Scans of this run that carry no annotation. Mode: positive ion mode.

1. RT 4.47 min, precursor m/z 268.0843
strong (>30%): 268.0845 212.0907 184.0937
medium (5-30%): 240.0913 213.0963 167.0019 148.9924 136.0390 130.9798

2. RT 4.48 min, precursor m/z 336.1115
strong (>30%): 336.1107
medium (5-30%): 308.0806
weak (<5%): 155.0290 148.9906 130.9784 98.9508 70.0350

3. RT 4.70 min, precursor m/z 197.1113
strong (>30%): 154.0531 124.0891 98.0340 70.0354
medium (5-30%): 197.1107 169.1128 153.0442 141.1159 98.9494 72.0520

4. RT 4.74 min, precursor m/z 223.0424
strong (>30%): 208.9958 207.0154 190.9836
medium (5-30%): 210.9935 209.9946 196.9560 191.9846 169.0163 151.0041 73.0183

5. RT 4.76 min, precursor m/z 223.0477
strong (>30%): 208.9955 207.0161 190.9836
medium (5-30%): 210.9930 209.9959 196.9589 191.9857 169.0151 151.0043 73.0182

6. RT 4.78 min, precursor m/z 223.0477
strong (>30%): 208.9952 207.0159 190.9833
medium (5-30%): 214.9713 210.9946 209.9956 196.9580 191.9842 169.0146 151.0029

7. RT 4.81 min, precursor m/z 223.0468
strong (>30%): 208.9956 207.0158 190.9829
medium (5-30%): 214.9682 210.0014 208.0163 191.9805 169.0160 151.0040 73.0173

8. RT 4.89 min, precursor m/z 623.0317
strong (>30%): 623.0314 558.0146 540.0037 477.9857
medium (5-30%): 475.9891 455.9822 415.9656 413.9708 393.9638 331.9442

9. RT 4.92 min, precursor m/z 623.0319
strong (>30%): 623.0316 558.0158 540.0040 477.9854
medium (5-30%): 475.9896 455.9832 415.9659 413.9709 393.9639 331.9449

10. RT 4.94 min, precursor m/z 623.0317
strong (>30%): 623.0315 558.0148 540.0038 477.9854
medium (5-30%): 475.9908 455.9830 415.9672 413.9708 393.9641 331.9450

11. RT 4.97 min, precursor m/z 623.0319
strong (>30%): 623.0312 558.0148 540.0039 477.9853
medium (5-30%): 475.9892 455.9828 415.9664 413.9711 393.9637 331.9447

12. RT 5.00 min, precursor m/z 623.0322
strong (>30%): 623.0317 558.0156 540.0040 477.9853
medium (5-30%): 475.9903 455.9832 415.9661 413.9714 393.9637 331.9446

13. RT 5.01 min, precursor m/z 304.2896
strong (>30%): 304.2902 212.2207 91.0280
medium (5-30%): 213.2260 92.0310
weak (<5%): 260.9775 211.0533 179.0897 165.1201 130.9809

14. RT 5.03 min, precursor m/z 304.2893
strong (>30%): 304.2880 212.2211 91.0278
medium (5-30%): 302.2964 213.2222 92.0311
weak (<5%): 148.9936

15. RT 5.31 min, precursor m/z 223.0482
strong (>30%): 208.9953 207.0161 190.9834
medium (5-30%): 210.9965 209.9957 208.0176 191.9849 169.0154 151.0040 73.0178

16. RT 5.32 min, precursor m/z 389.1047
strong (>30%): 299.0508 225.0280 223.0484
medium (5-30%): 300.0521 281.0393 227.0235 226.0287 207.0161 167.0362 149.0242

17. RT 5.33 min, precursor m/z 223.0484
strong (>30%): 208.9951 207.0159 190.9840
medium (5-30%): 210.9914 209.9950 196.9583 192.9809 191.9843 169.0172 151.0033

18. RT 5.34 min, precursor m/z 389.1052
strong (>30%): 299.0507 225.0277 223.0483
medium (5-30%): 300.0519 281.0385 227.0244 226.0284 207.0160 167.0363 149.0237

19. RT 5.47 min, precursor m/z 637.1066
strong (>30%): 637.1087
medium (5-30%): 635.2936 622.1605 621.1511

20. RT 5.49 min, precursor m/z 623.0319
strong (>30%): 623.0320 558.0150 540.0037 477.9857
medium (5-30%): 475.9897 455.9829 415.9670 413.9701 393.9644 331.9456

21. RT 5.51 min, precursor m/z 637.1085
strong (>30%): 637.1069
medium (5-30%): 621.1549
weak (<5%): 283.2511 184.0575

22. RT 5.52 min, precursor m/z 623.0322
strong (>30%): 623.0320 558.0157 540.0045 477.9862
medium (5-30%): 475.9897 455.9828 415.9668 413.9706 393.9638 331.9447

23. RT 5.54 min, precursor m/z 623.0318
strong (>30%): 623.0316 558.0145 540.0039 477.9851
medium (5-30%): 475.9892 455.9830 415.9665 413.9706 393.9636 331.9453

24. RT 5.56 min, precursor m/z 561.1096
strong (>30%): 561.1099
weak (<5%): 559.1303 282.2737 130.9789

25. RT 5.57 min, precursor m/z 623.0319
strong (>30%): 623.0316 558.0151 540.0045 477.9857
medium (5-30%): 475.9896 455.9837 415.9669 413.9708 393.9641 331.9445

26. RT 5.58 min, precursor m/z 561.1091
strong (>30%): 561.1080
weak (<5%): 559.3806 559.2867 559.1329

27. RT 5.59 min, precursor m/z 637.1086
strong (>30%): 637.1100
medium (5-30%): 635.3047 283.2511
weak (<5%): 619.0919 361.0189

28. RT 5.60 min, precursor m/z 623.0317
strong (>30%): 623.0314 558.0149 540.0042 477.9857
medium (5-30%): 475.9893 455.9831 415.9661 413.9720 393.9644 331.9443

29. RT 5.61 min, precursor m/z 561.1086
strong (>30%): 561.1097
medium (5-30%): 559.1313
weak (<5%): 559.5240 559.2900 357.0582 120.0561

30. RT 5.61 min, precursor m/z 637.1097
strong (>30%): 637.1083
medium (5-30%): 635.3047 619.0993 283.2522
weak (<5%): 596.1719 595.1871 589.2962

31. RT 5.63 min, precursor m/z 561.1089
strong (>30%): 561.1066
medium (5-30%): 559.5137

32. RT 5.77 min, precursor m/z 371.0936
strong (>30%): 299.0507 284.9988 268.9674 266.9868
medium (5-30%): 303.0094 300.0481 286.9970 286.0003 149.0241 73.0182

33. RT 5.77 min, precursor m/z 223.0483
strong (>30%): 208.9952 207.0164 190.9835
medium (5-30%): 210.9930 209.9970 208.0168 196.9576 192.9808 191.9825 169.0158

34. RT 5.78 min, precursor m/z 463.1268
strong (>30%): 300.0514 299.0507 281.0391 225.0279 223.0482
medium (5-30%): 301.0489 284.9978 226.0286 224.0487 207.0158

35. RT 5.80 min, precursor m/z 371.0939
strong (>30%): 299.0500 284.9980 268.9669 266.9862
medium (5-30%): 286.9953 285.9984 283.0177 267.9871 167.0364 73.0183

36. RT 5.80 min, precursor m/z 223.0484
strong (>30%): 208.9951 207.0159 190.9834
medium (5-30%): 210.9948 209.9968 208.0163 196.9571 192.9810 169.0159 151.0030

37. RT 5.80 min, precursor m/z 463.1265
strong (>30%): 300.0512 299.0509 225.0280 223.0484
medium (5-30%): 301.0489 284.9984 281.0393 226.0284 224.0487 207.0160

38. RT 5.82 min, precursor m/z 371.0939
strong (>30%): 299.0519 284.9968 268.9647 266.9862 73.0174
medium (5-30%): 286.9978 285.9982 283.0161 269.9655 169.0148

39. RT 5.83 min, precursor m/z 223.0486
strong (>30%): 208.9955 207.0156 190.9833
medium (5-30%): 210.9913 209.9987 196.9571 191.9855 169.0170 164.9691 151.0032

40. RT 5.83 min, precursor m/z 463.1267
strong (>30%): 300.0510 299.0509 225.0279 223.0484
medium (5-30%): 301.0497 285.0004 281.0394 227.0249 226.0278 207.0164

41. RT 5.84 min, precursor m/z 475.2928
strong (>30%): 363.1641 307.0985 251.0334
medium (5-30%): 364.1668 308.1009 252.0369
weak (<5%): 419.2263 309.1075 299.0486 269.0424

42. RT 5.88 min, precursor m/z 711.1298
strong (>30%): 711.1268
weak (<5%): 537.4776 519.2540 231.0671

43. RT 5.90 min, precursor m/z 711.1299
strong (>30%): 711.1286
weak (<5%): 537.4896

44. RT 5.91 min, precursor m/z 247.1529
strong (>30%): 124.0634
medium (5-30%): 217.1183 154.0549 148.0671 125.0674 120.0567 103.0284 70.0381

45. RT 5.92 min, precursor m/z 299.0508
strong (>30%): 299.0505 283.0189 266.9873 265.0085 248.9757 225.0266
medium (5-30%): 285.0148 281.0401 267.9864 227.0063

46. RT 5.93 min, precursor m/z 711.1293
strong (>30%): 711.1313
weak (<5%): 537.4828 353.2535 235.1179 194.9956

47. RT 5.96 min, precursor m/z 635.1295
strong (>30%): 635.1285
medium (5-30%): 633.4546 353.2583
weak (<5%): 633.1602 357.0614 354.2625 305.2596 304.2516 283.2502 225.0278

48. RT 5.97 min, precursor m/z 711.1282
strong (>30%): 711.1301
weak (<5%): 709.1489 537.4799 86.0683

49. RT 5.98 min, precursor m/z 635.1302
strong (>30%): 635.1288
medium (5-30%): 633.4543 353.2561
weak (<5%): 633.3411 633.1678 356.0605 355.0585 354.2590 304.2432 283.2498

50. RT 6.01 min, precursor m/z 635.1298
strong (>30%): 635.1295
medium (5-30%): 633.4512
weak (<5%): 633.1418 619.1098 618.1242 617.1187 355.0634 311.2816 299.0551 283.2516

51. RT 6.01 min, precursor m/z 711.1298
strong (>30%): 711.1293
weak (<5%): 693.1249 537.4890

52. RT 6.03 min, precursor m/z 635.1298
strong (>30%): 635.1295
medium (5-30%): 633.4512
weak (<5%): 633.1562 632.3232 619.1269 311.2833 283.2531 255.2228 214.9505

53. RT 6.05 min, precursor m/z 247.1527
strong (>30%): 148.0676 124.0634
medium (5-30%): 189.0962 165.0923 154.0539 120.0571 107.0328 98.0331
weak (<5%): 83.0347

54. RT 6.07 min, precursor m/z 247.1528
strong (>30%): 124.0641
medium (5-30%): 165.0956 154.0545 148.0656 125.0681 120.0574 103.0277 98.0355 83.0330
weak (<5%): 155.0580

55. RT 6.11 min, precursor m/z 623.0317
strong (>30%): 623.0319 558.0146 540.0040 477.9866
medium (5-30%): 475.9898 455.9837 415.9674 413.9709 393.9647 331.9442

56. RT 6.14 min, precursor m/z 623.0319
strong (>30%): 623.0317 558.0147 540.0040 477.9851
medium (5-30%): 475.9904 455.9835 415.9674 413.9705 393.9638 331.9450

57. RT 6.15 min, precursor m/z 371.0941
strong (>30%): 299.0514 285.9994 284.9975 268.9663 266.9862
medium (5-30%): 303.0102 286.9932 283.0185 267.9847 73.0182

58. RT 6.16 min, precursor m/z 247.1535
strong (>30%): 124.0639
medium (5-30%): 165.0961 154.0537 148.0658 120.0565
weak (<5%): 153.0468 107.0359 98.0331

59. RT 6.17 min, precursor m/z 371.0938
strong (>30%): 299.0514 284.9982 268.9667 266.9870
medium (5-30%): 303.0092 286.9953 285.9989 283.0193 281.0397 73.0181

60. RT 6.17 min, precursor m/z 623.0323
strong (>30%): 623.0319 558.0151 540.0041 477.9858
medium (5-30%): 475.9899 455.9824 415.9665 413.9705 393.9637 331.9445

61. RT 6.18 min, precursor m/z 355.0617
strong (>30%): 284.9984 268.9668 266.9851
medium (5-30%): 355.0608 303.0104 286.9957 285.9990 269.9658 250.9514 73.0185

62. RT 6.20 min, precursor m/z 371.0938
strong (>30%): 299.0512 284.9981 268.9671 266.9868
medium (5-30%): 300.0509 286.9960 285.9987 283.0197 281.0394 73.0182

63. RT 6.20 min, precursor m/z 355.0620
strong (>30%): 284.9978 268.9676 266.9864
medium (5-30%): 303.0064 286.9945 285.9989 270.9626 269.9648 91.0304 73.0180

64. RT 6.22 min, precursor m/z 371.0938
strong (>30%): 299.0505 284.9980 268.9667 266.9865
medium (5-30%): 300.0509 286.9959 285.9986 283.0192 281.0394 73.0182

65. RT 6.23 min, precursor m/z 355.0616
strong (>30%): 285.9980 284.9983 268.9653 266.9866 73.0178
medium (5-30%): 303.0086 286.9939 269.9658 267.9892 91.0305

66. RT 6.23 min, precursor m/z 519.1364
strong (>30%): 299.0508 167.0360 149.0235
medium (5-30%): 344.9669 301.0490 300.0517 283.0202 281.0393 225.0284 147.0448

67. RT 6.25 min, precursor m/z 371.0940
strong (>30%): 299.0507 284.9975 268.9663 266.9877
medium (5-30%): 286.9940 285.9978 283.0188 281.0405 267.9857 73.0179

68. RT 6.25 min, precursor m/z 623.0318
strong (>30%): 623.0317 558.0157 540.0038 477.9861
medium (5-30%): 475.9895 455.9833 415.9659 413.9719 393.9645 331.9451

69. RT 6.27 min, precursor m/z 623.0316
strong (>30%): 623.0316 558.0137 540.0034 477.9855
medium (5-30%): 475.9897 455.9838 415.9665 413.9712 393.9642 331.9444

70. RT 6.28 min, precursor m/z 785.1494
strong (>30%): 785.1503
weak (<5%): 783.1679 781.4831 361.0211 184.0555

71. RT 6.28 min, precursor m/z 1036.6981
strong (>30%): 1036.6964 686.4518 685.4501 483.3400 465.3292 441.2639 227.1611
medium (5-30%): 596.4279 352.2400 328.1774

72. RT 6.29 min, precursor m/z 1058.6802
strong (>30%): 1058.6791

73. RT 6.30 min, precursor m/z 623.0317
strong (>30%): 623.0316 558.0145 540.0042 477.9850
medium (5-30%): 475.9888 455.9830 415.9661 413.9698 393.9637 331.9439

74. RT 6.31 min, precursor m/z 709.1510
strong (>30%): 709.1504
weak (<5%): 707.1753 706.3779 538.4971 537.4810 357.0620 355.0590 299.0544 223.0492 95.0601

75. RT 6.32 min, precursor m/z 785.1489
strong (>30%): 785.1475
medium (5-30%): 781.4841 194.9852
weak (<5%): 783.1758

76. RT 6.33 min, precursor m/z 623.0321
strong (>30%): 623.0314 558.0150 540.0040 477.9851
medium (5-30%): 475.9904 455.9833 415.9663 413.9709 393.9639 331.9450

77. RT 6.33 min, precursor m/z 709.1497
strong (>30%): 709.1495
weak (<5%): 707.1815 537.4853 431.0834 381.2923 359.0235 357.0644 355.0608 300.0552 223.0502

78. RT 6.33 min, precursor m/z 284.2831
strong (>30%): 284.2831
medium (5-30%): 102.0656 88.0481
weak (<5%): 186.1642 172.1498 135.0934 121.0780 107.0618 74.0293

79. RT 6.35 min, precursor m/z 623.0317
strong (>30%): 623.0313 558.0148 540.0034 477.9857
medium (5-30%): 475.9897 455.9823 415.9668 413.9715 393.9642 331.9456

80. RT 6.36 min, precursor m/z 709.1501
strong (>30%): 709.1485
weak (<5%): 707.1872 692.1273 538.4841 537.4815 361.0182 356.0620 355.0556 301.0585 223.0454

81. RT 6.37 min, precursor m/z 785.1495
strong (>30%): 785.1494
weak (<5%): 782.1943 768.1321 381.2872 359.0232 224.0515 198.9555 194.9858

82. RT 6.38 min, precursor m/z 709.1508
strong (>30%): 709.1489
weak (<5%): 707.4757 707.1857 706.5231 705.5251 692.1485 691.1465 537.4854 357.0575 356.0613

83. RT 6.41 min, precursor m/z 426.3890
strong (>30%): 242.2702 184.1149 166.1027 138.1056
medium (5-30%): 408.3777 380.3765 243.2749 240.2541 139.1114 121.0775

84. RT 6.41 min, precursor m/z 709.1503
strong (>30%): 709.1497
medium (5-30%): 707.1779 705.5094
weak (<5%): 707.4905 706.5225 706.4684 537.4886 381.2865 216.9025 184.8755

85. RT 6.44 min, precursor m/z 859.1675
strong (>30%): 859.1685
weak (<5%): 857.6252 857.4697 857.1991 565.0759 381.2874 356.0569 299.2463 285.2313 147.0532

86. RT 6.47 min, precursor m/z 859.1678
strong (>30%): 859.1679
weak (<5%): 857.1754 573.2435 565.5225 559.2025 299.2464 283.0061 274.9526

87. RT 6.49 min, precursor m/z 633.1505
strong (>30%): 633.1503
medium (5-30%): 631.4744
weak (<5%): 357.0644 355.0602 300.0546 299.0487 286.9967 284.9999 223.0490 73.0182

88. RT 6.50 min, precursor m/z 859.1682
strong (>30%): 859.1706
medium (5-30%): 573.2222 299.2436 285.2308 274.9540
weak (<5%): 633.1393 367.1624

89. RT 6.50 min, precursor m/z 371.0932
strong (>30%): 368.4185 299.0507 285.9983 284.9983 268.9649 266.9869
medium (5-30%): 303.0080 300.0496 286.9981 73.0182

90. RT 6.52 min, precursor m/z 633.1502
strong (>30%): 633.1501
medium (5-30%): 357.0594
weak (<5%): 356.0597 355.0615 301.0488 299.0515 286.9961 284.9981 225.0399 223.0485

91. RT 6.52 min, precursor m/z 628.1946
strong (>30%): 356.0623 355.0614 299.0510 284.9979 225.0283 223.0481
medium (5-30%): 371.0926 359.0197 357.0592 300.0507

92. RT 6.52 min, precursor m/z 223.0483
strong (>30%): 208.9958 207.0163 190.9835
medium (5-30%): 210.9938 209.9962 208.0169 192.9827 191.9857 169.0155 151.0040

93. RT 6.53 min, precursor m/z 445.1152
strong (>30%): 359.0206 341.0092 225.0270 167.0361 149.0239
medium (5-30%): 361.0181 360.0204 342.9917 147.0451 73.0184

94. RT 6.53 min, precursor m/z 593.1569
strong (>30%): 356.0615 355.0607 299.0509 284.9980 239.0805
medium (5-30%): 357.0594 285.9979 266.9862 167.0368 149.0241

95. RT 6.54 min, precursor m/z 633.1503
strong (>30%): 633.1501
medium (5-30%): 357.0597
weak (<5%): 356.0625 355.0619 301.0494 299.0515 286.9957 284.9977 225.0401 223.0493

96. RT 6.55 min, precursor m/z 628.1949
strong (>30%): 356.0627 355.0616 299.0508 284.9981 225.0283 223.0486
medium (5-30%): 371.0934 359.0208 357.0595 300.0522

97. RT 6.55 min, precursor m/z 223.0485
strong (>30%): 208.9955 207.0160 190.9837
medium (5-30%): 210.9930 209.9962 208.0161 196.9587 191.9841 169.0162 151.0036

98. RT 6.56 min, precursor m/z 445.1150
strong (>30%): 360.0207 359.0196 342.9913 341.0082 225.0277 167.0366 149.0239 73.0180
medium (5-30%): 361.0179 147.0448

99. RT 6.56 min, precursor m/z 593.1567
strong (>30%): 356.0622 355.0613 299.0504 284.9982 239.0808 167.0362
medium (5-30%): 285.9988 266.9864 221.0692 149.0240

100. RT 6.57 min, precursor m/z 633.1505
strong (>30%): 633.1500
medium (5-30%): 357.0592
weak (<5%): 356.0630 355.0614 301.0495 299.0516 286.9957 284.9980 225.0301 223.0477

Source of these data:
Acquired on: impact HD
Study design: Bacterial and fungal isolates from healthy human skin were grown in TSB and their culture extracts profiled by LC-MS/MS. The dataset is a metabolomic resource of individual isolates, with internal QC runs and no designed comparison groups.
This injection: run type: pooled QC
Dataset: Human Skin Microbiome Isolates
Tags: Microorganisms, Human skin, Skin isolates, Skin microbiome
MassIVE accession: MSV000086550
